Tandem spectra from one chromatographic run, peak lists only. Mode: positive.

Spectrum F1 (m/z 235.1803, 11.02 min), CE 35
| m/z | rel. int. |
|---|---|
| 86.060 | 999 |
| 87.120 | 58 |

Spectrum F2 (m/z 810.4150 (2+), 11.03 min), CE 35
| m/z | rel. int. |
|---|---|
| 666.042 | 134 |
| 680.158 | 542 |
| 722.598 | 125 |
| 727.652 | 53 |
| 736.544 | 999 |
| 737.431 | 160 |
| 787.813 | 83 |
| 788.543 | 108 |
| 793.212 | 69 |
| 793.998 | 38 |
| 994.329 | 47 |
| 1065.437 | 85 |
| 1066.484 | 48 |
| 1164.436 | 222 |
| 1165.418 | 98 |
| 1166.469 | 38 |
| 1221.502 | 104 |
| 1222.520 | 57 |

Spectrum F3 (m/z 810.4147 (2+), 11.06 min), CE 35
| m/z | rel. int. |
|---|---|
| 665.908 | 90 |
| 666.523 | 66 |
| 679.757 | 283 |
| 680.494 | 280 |
| 722.624 | 134 |
| 727.720 | 54 |
| 736.578 | 999 |
| 737.464 | 124 |
| 787.749 | 80 |
| 788.509 | 86 |
| 793.314 | 70 |
| 994.445 | 50 |
| 1065.354 | 92 |
| 1066.431 | 40 |
| 1164.426 | 183 |
| 1165.560 | 103 |
| 1221.520 | 82 |
| 1222.487 | 62 |

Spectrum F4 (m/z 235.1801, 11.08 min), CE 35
| m/z | rel. int. |
|---|---|
| 86.047 | 999 |
| 87.131 | 51 |

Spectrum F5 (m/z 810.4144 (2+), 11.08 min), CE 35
| m/z | rel. int. |
|---|---|
| 665.903 | 65 |
| 666.566 | 83 |
| 679.832 | 347 |
| 680.582 | 218 |
| 722.402 | 59 |
| 723.103 | 82 |
| 727.806 | 61 |
| 736.582 | 999 |
| 737.481 | 121 |
| 788.018 | 172 |
| 788.988 | 45 |
| 793.465 | 73 |
| 1065.420 | 75 |
| 1066.552 | 46 |
| 1164.445 | 188 |
| 1165.507 | 107 |
| 1221.481 | 92 |
| 1222.558 | 38 |

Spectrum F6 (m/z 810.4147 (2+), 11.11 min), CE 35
| m/z | rel. int. |
|---|---|
| 666.082 | 158 |
| 679.814 | 310 |
| 680.516 | 287 |
| 722.369 | 80 |
| 723.138 | 58 |
| 727.774 | 60 |
| 735.998 | 45 |
| 736.682 | 999 |
| 787.689 | 68 |
| 788.451 | 137 |
| 793.124 | 57 |
| 994.413 | 48 |
| 1065.404 | 73 |
| 1066.440 | 40 |
| 1164.465 | 199 |
| 1165.469 | 113 |
| 1221.535 | 99 |
| 1222.473 | 63 |

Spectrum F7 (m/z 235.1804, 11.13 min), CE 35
| m/z | rel. int. |
|---|---|
| 86.039 | 999 |
| 87.038 | 53 |

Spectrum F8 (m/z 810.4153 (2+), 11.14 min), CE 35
| m/z | rel. int. |
|---|---|
| 665.852 | 114 |
| 666.527 | 134 |
| 679.794 | 462 |
| 680.499 | 405 |
| 722.577 | 183 |
| 727.638 | 60 |
| 736.388 | 999 |
| 737.027 | 721 |
| 787.812 | 159 |
| 788.555 | 137 |
| 793.114 | 100 |
| 994.460 | 81 |
| 1065.353 | 123 |
| 1066.448 | 56 |
| 1164.550 | 285 |
| 1165.451 | 150 |
| 1221.472 | 135 |
| 1222.448 | 80 |

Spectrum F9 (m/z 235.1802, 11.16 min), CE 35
| m/z | rel. int. |
|---|---|
| 86.027 | 999 |
| 87.099 | 49 |

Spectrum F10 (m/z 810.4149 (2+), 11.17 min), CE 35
| m/z | rel. int. |
|---|---|
| 665.745 | 131 |
| 666.532 | 143 |
| 679.995 | 842 |
| 680.998 | 131 |
| 722.662 | 217 |
| 727.600 | 83 |
| 736.301 | 999 |
| 737.045 | 775 |
| 788.026 | 261 |
| 793.512 | 116 |
| 994.396 | 65 |
| 1065.443 | 115 |
| 1066.385 | 96 |
| 1164.551 | 288 |
| 1165.515 | 182 |
| 1166.456 | 52 |
| 1221.471 | 133 |
| 1222.560 | 94 |

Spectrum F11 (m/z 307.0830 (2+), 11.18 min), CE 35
| m/z | rel. int. |
|---|---|
| 130.022 | 837 |
| 179.051 | 29 |
| 231.188 | 33 |
| 242.724 | 280 |
| 260.529 | 29 |
| 269.572 | 310 |
| 275.582 | 445 |
| 289.272 | 28 |
| 298.580 | 776 |
| 355.090 | 999 |
| 381.075 | 52 |
| 409.033 | 151 |
| 466.132 | 29 |
| 484.104 | 584 |
| 538.194 | 129 |

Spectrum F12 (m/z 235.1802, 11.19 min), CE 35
| m/z | rel. int. |
|---|---|
| 86.011 | 999 |
| 87.136 | 59 |

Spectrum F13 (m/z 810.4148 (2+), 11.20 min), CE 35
| m/z | rel. int. |
|---|---|
| 666.088 | 136 |
| 679.872 | 345 |
| 680.598 | 266 |
| 722.372 | 80 |
| 723.097 | 76 |
| 727.763 | 45 |
| 736.546 | 999 |
| 737.467 | 160 |
| 787.866 | 114 |
| 788.560 | 83 |
| 793.166 | 67 |
| 994.428 | 47 |
| 1065.419 | 79 |
| 1066.438 | 53 |
| 1164.507 | 208 |
| 1165.509 | 109 |
| 1221.462 | 81 |
| 1222.457 | 61 |

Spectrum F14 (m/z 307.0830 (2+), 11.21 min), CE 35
| m/z | rel. int. |
|---|---|
| 130.003 | 856 |
| 179.028 | 24 |
| 210.985 | 21 |
| 231.051 | 39 |
| 235.115 | 20 |
| 242.673 | 275 |
| 260.877 | 24 |
| 269.610 | 344 |
| 275.576 | 381 |
| 298.567 | 779 |
| 355.093 | 999 |
| 380.988 | 55 |
| 409.126 | 144 |
| 466.144 | 33 |
| 484.032 | 521 |
| 538.109 | 149 |

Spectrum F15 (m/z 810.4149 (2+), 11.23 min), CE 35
| m/z | rel. int. |
|---|---|
| 666.028 | 130 |
| 679.816 | 299 |
| 680.452 | 276 |
| 722.346 | 73 |
| 723.119 | 72 |
| 728.106 | 42 |
| 736.527 | 999 |
| 737.417 | 119 |
| 788.036 | 158 |
| 788.994 | 36 |
| 793.336 | 43 |
| 794.056 | 41 |
| 1065.433 | 76 |
| 1066.419 | 36 |
| 1164.435 | 168 |
| 1165.475 | 102 |
| 1221.521 | 77 |
| 1222.566 | 48 |

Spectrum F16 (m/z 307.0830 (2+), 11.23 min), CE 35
| m/z | rel. int. |
|---|---|
| 130.090 | 853 |
| 231.187 | 34 |
| 242.774 | 246 |
| 260.779 | 35 |
| 269.617 | 300 |
| 275.619 | 391 |
| 278.683 | 23 |
| 298.564 | 719 |
| 355.049 | 999 |
| 381.087 | 61 |
| 409.091 | 156 |
| 466.140 | 22 |
| 484.081 | 513 |
| 538.106 | 132 |

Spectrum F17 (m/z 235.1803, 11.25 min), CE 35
| m/z | rel. int. |
|---|---|
| 86.032 | 999 |
| 87.042 | 53 |

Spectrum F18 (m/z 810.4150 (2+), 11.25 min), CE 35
| m/z | rel. int. |
|---|---|
| 308.180 | 80 |
| 665.849 | 178 |
| 666.517 | 130 |
| 679.993 | 983 |
| 681.008 | 166 |
| 722.605 | 221 |
| 727.590 | 77 |
| 736.327 | 999 |
| 737.003 | 995 |
| 788.059 | 292 |
| 793.213 | 135 |
| 1065.357 | 140 |
| 1066.455 | 92 |
| 1164.463 | 368 |
| 1165.423 | 241 |
| 1166.429 | 75 |
| 1221.463 | 134 |
| 1222.501 | 99 |

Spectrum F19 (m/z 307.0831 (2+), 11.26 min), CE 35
| m/z | rel. int. |
|---|---|
| 130.021 | 895 |
| 162.002 | 22 |
| 231.094 | 28 |
| 235.097 | 25 |
| 242.653 | 269 |
| 260.409 | 24 |
| 269.612 | 299 |
| 275.577 | 418 |
| 298.535 | 768 |
| 355.039 | 999 |
| 356.192 | 21 |
| 380.911 | 64 |
| 409.126 | 125 |
| 466.159 | 31 |
| 484.099 | 572 |
| 538.104 | 161 |

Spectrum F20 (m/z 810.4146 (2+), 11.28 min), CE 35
| m/z | rel. int. |
|---|---|
| 666.061 | 209 |
| 679.558 | 93 |
| 680.203 | 822 |
| 722.582 | 200 |
| 727.736 | 71 |
| 736.404 | 999 |
| 737.010 | 726 |
| 787.834 | 150 |
| 788.591 | 132 |
| 793.152 | 81 |
| 794.012 | 62 |
| 994.404 | 68 |
| 1065.403 | 121 |
| 1066.480 | 60 |
| 1164.452 | 299 |
| 1165.467 | 164 |
| 1221.536 | 129 |
| 1222.508 | 69 |

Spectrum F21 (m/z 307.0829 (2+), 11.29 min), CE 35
| m/z | rel. int. |
|---|---|
| 130.019 | 894 |
| 179.059 | 24 |
| 231.165 | 39 |
| 242.636 | 222 |
| 243.277 | 38 |
| 269.629 | 333 |
| 275.617 | 426 |
| 298.549 | 741 |
| 299.254 | 29 |
| 355.059 | 999 |
| 356.091 | 20 |
| 381.054 | 56 |
| 409.070 | 145 |
| 466.064 | 31 |
| 484.091 | 559 |
| 538.094 | 140 |

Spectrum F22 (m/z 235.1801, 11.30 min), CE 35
| m/z | rel. int. |
|---|---|
| 86.017 | 999 |
| 87.015 | 60 |

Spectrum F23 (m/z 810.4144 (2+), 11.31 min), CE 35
| m/z | rel. int. |
|---|---|
| 666.116 | 135 |
| 666.990 | 46 |
| 679.836 | 359 |
| 680.538 | 255 |
| 722.416 | 92 |
| 723.111 | 68 |
| 727.924 | 46 |
| 736.556 | 999 |
| 737.429 | 122 |
| 787.801 | 117 |
| 788.582 | 88 |
| 793.209 | 80 |
| 1065.378 | 92 |
| 1066.434 | 47 |
| 1164.492 | 178 |
| 1165.481 | 109 |
| 1221.578 | 82 |
| 1222.526 | 59 |

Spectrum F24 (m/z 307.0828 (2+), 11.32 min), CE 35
| m/z | rel. int. |
|---|---|
| 130.004 | 776 |
| 179.079 | 21 |
| 231.101 | 27 |
| 242.676 | 261 |
| 260.700 | 29 |
| 269.592 | 296 |
| 275.585 | 439 |
| 298.576 | 708 |
| 355.083 | 999 |
| 381.001 | 60 |
| 409.078 | 133 |
| 466.097 | 34 |
| 484.056 | 527 |
| 538.136 | 128 |

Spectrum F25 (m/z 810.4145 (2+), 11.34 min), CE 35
| m/z | rel. int. |
|---|---|
| 666.057 | 152 |
| 679.856 | 296 |
| 680.492 | 271 |
| 722.584 | 119 |
| 723.549 | 34 |
| 727.740 | 54 |
| 736.551 | 999 |
| 737.377 | 123 |
| 788.065 | 164 |
| 793.190 | 54 |
| 794.155 | 36 |
| 994.328 | 34 |
| 1065.319 | 79 |
| 1066.386 | 42 |
| 1164.418 | 183 |
| 1165.477 | 123 |
| 1221.513 | 98 |
| 1222.511 | 40 |

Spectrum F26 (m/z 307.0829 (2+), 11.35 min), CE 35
| m/z | rel. int. |
|---|---|
| 130.009 | 933 |
| 231.139 | 35 |
| 242.612 | 246 |
| 243.225 | 59 |
| 260.896 | 26 |
| 269.592 | 285 |
| 275.591 | 452 |
| 290.241 | 22 |
| 298.571 | 797 |
| 355.053 | 999 |
| 380.990 | 63 |
| 409.142 | 141 |
| 466.152 | 31 |
| 484.138 | 550 |
| 538.101 | 126 |

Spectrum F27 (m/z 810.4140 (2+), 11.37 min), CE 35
| m/z | rel. int. |
|---|---|
| 666.047 | 165 |
| 679.832 | 364 |
| 680.510 | 269 |
| 722.607 | 127 |
| 728.119 | 39 |
| 736.589 | 999 |
| 737.465 | 167 |
| 788.082 | 189 |
| 788.935 | 40 |
| 793.050 | 48 |
| 994.402 | 39 |
| 1065.419 | 104 |
| 1066.481 | 48 |
| 1164.459 | 235 |
| 1165.488 | 134 |
| 1166.462 | 49 |
| 1221.398 | 71 |
| 1222.561 | 58 |

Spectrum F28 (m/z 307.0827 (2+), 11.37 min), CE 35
| m/z | rel. int. |
|---|---|
| 129.980 | 885 |
| 178.995 | 30 |
| 231.135 | 33 |
| 242.541 | 232 |
| 243.163 | 56 |
| 260.502 | 51 |
| 269.666 | 257 |
| 275.572 | 448 |
| 298.568 | 793 |
| 355.104 | 999 |
| 380.950 | 47 |
| 409.033 | 127 |
| 466.042 | 20 |
| 483.999 | 558 |
| 538.179 | 135 |

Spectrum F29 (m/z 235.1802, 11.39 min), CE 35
| m/z | rel. int. |
|---|---|
| 86.036 | 999 |
| 87.076 | 57 |

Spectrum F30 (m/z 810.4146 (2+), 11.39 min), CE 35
| m/z | rel. int. |
|---|---|
| 665.816 | 140 |
| 666.609 | 125 |
| 679.799 | 594 |
| 680.514 | 482 |
| 722.409 | 129 |
| 723.082 | 137 |
| 727.449 | 68 |
| 736.298 | 974 |
| 736.990 | 999 |
| 788.090 | 328 |
| 793.453 | 110 |
| 994.472 | 92 |
| 1065.406 | 153 |
| 1066.484 | 84 |
| 1164.484 | 330 |
| 1165.642 | 217 |
| 1221.463 | 155 |
| 1222.481 | 108 |

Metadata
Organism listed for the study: Cucurbita maxima
Instrument: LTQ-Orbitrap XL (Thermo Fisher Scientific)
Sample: treatment: boiled; isolate: KDRI2022_SE67_CM0001; tissue: fruit; organism: Cucurbita maxima
Dataset: LC-MS analysis of boiled squash
